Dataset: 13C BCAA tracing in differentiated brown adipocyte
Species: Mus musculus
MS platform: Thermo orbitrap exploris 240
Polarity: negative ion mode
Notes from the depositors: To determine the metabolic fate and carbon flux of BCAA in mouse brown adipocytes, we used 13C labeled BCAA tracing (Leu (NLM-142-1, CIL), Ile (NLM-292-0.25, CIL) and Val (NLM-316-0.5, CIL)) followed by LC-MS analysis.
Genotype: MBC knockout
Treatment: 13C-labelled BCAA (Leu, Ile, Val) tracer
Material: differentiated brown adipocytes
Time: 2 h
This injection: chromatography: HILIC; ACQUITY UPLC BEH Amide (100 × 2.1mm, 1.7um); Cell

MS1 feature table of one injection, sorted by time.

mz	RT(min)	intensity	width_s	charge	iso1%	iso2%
199.014	2.69	8.2e4	19	-	-	-
234.970	2.69	7.4e4	11	-	-	-
267.072	2.71	1.7e5	12	-	-	-
95.025	2.71	1.0e5	37	-	-	-
243.899	2.71	8.1e4	45	-	-	-
87.019	2.72	9.8e4	13	-	-	-
105.019	2.73	3.0e5	10	-	-	-
239.077	2.73	2.7e5	10	-	-	-
165.078	2.73	2.3e5	12	-	-	-
84.009	2.73	1.5e5	4	-	-	-
237.055	2.73	1.2e5	14	-	-	-
218.989	2.73	1.0e5	13	-	-	-
138.990	2.73	7.9e4	17	-	-	-
247.918	2.73	7.8e4	33	-	-	-
134.047	2.73	6.4e4	6	-	-	-
159.030	2.75	3.9e5	10	-	-	-
179.035	2.75	1.7e5	8	-	-	-
215.033	2.75	1.6e5	10	-	-	-
176.002	2.75	1.0e5	8	-	-	-
83.025	2.75	8.8e4	62	-	-	-
115.999	2.75	6.3e4	58	-	-	-
144.967	2.76	4.3e5	23	-	-	-
116.929	2.78	5.2e5	6	-	-	-
285.119	2.78	1.4e5	11	-	-	-
483.273	2.78	1.3e5	20	-	-	-
202.090	2.78	1.3e5	19	-	-	-
304.005	2.78	6.6e4	6	-	-	-
202.086	2.79	4.5e5	29	-	-	-
84.009	2.79	3.5e5	27	-	-	-
202.087	2.79	2.1e5	17	-	-	-
262.057	2.79	1.8e5	27	-	-	-
279.010	2.79	1.6e5	21	-	-	-
356.171	2.79	7.8e4	27	-	-	-
294.083	2.80	5.1e5	10	1	16	-
177.023	2.80	3.2e5	19	-	-	-
184.986	2.80	1.1e5	19	-	-	-
194.007	2.80	7.3e4	8	-	-	-
119.947	2.82	5.0e5	34	-	-	-
237.062	2.82	3.6e5	22	1	13	-
127.001	2.82	1.9e5	27	-	-	-
229.020	2.82	1.6e5	18	-	-	-
341.040	2.82	8.9e4	42	-	-	-
272.993	2.82	8.4e4	11	-	-	-
312.130	2.82	7.1e4	12	-	-	-
481.257	2.83	2.5e5	21	-	-	-
244.998	2.83	1.7e5	19	-	-	-
90.019	2.83	1.3e5	6	-	-	-
206.067	2.83	6.5e4	8	-	-	-
96.009	2.85	7.1e4	31	-	-	-
242.044	2.86	4.6e5	10	1	10	35
269.063	2.86	4.6e5	10	-	-	-
114.020	2.86	3.9e5	11	-	-	-
283.104	2.86	3.2e5	11	1	11	-
161.046	2.86	1.5e5	20	-	-	-
212.041	2.86	7.3e4	11	-	-	-
255.028	2.86	6.5e4	23	-	-	-
160.941	2.86	6.3e4	24	-	-	-
195.087	2.87	8.5e5	4	-	-	-
149.046	2.87	2.4e5	31	-	-	-
251.015	2.87	1.6e5	21	-	-	-
482.261	2.87	6.4e4	21	-	-	-
185.022	2.89	2.7e5	13	-	-	-
187.019	2.89	9.6e4	11	-	-	-
193.026	2.89	6.7e4	39	-	-	-
202.090	2.90	1.1e5	18	-	-	-
147.066	2.90	1.1e5	19	-	-	-
228.161	2.91	1.5e5	8	-	-	-
253.031	2.91	1.3e5	54	-	-	-
209.067	2.91	1.0e5	25	-	-	-
117.019	2.93	7.5e5	30	-	-	-
240.036	2.93	5.4e5	50	-	-	-
182.013	2.93	1.1e5	8	-	-	-
143.071	2.93	8.9e4	16	-	-	-
159.030	2.94	7.7e5	23	-	-	-
179.038	2.94	3.2e5	18	-	-	-
203.033	2.94	1.2e5	21	-	-	-
418.069	2.94	9.9e4	22	-	-	-
186.077	2.94	8.6e4	65	-	-	-
180.030	2.94	7.8e4	33	-	-	-
202.073	2.95	2.7e5	19	-	-	-
258.083	2.95	1.7e5	10	-	-	-
166.015	2.95	1.6e5	10	-	-	-
319.065	2.95	6.4e4	17	-	-	-
99.009	2.97	4.6e5	25	-	-	-
238.093	2.97	1.4e5	11	-	-	-
237.044	2.97	9.9e4	10	-	-	-
101.981	2.97	9.8e4	32	-	-	-
415.095	2.97	7.1e4	11	-	-	-
280.104	2.97	6.4e4	9	-	-	-
241.093	2.98	1.9e5	11	-	-	-
282.009	2.98	8.7e4	8	-	-	-
275.125	2.98	6.3e4	12	-	-	-
76.040	2.99	3.1e5	8	-	-	-
91.040	2.99	2.3e5	11	-	-	-
305.023	2.99	8.9e4	21	-	-	-
320.074	2.99	7.7e4	7	-	-	-
239.970	3.01	9.5e4	24	-	-	-
288.090	3.01	8.4e4	12	-	-	-
199.038	3.02	2.7e5	12	-	-	-
332.147	3.02	1.7e5	12	-	-	-
